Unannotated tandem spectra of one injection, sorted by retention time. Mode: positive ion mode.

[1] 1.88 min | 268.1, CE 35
136.0 100

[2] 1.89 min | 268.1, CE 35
136.1 89
137.0 100

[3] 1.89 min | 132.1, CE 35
86.0 100

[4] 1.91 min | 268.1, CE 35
136.0 100

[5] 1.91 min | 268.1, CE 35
136.1 85
137.0 100

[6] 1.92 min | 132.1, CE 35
86.1 100

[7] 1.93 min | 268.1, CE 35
136.0 100

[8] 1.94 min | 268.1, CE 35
136.1 94
137.1 100

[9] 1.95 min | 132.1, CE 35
86.0 100

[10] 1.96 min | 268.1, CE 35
136.1 100

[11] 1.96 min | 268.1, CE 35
136.0 84
137.0 100

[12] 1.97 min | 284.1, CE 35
152.1 100

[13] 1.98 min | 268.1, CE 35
136.1 100

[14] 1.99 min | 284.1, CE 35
152.1 100

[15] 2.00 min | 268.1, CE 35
136.0 82
137.1 100

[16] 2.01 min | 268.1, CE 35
136.1 100

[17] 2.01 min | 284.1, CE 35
152.1 100

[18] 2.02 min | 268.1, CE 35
136.1 79
137.0 100

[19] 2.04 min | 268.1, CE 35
136.0 100

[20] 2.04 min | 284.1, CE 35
152.1 100

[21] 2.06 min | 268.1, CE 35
136.1 100

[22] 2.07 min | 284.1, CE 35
152.0 100

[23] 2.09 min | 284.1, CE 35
152.0 100

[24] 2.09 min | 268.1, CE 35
136.0 100

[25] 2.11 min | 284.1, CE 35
152.1 100

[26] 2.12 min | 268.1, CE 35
136.0 100

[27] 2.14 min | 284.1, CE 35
152.0 100

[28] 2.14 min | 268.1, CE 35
136.1 100

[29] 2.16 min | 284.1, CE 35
152.1 100

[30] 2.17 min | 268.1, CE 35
136.0 100

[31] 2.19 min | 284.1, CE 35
152.1 100

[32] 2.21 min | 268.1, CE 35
136.0 100

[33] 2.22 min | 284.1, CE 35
152.1 100

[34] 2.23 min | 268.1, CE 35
136.1 100

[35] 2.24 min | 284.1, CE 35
152.1 100

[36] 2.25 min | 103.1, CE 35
59.0 21
61.0 2
72.0 8
81.8 52
82.5 25
85.0 62
86.1 100
88.0 4
90.2 3
91.2 24

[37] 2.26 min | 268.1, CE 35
136.1 100

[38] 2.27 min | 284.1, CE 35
152.1 100

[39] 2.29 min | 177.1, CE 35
160.1 100

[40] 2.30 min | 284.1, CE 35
152.1 100

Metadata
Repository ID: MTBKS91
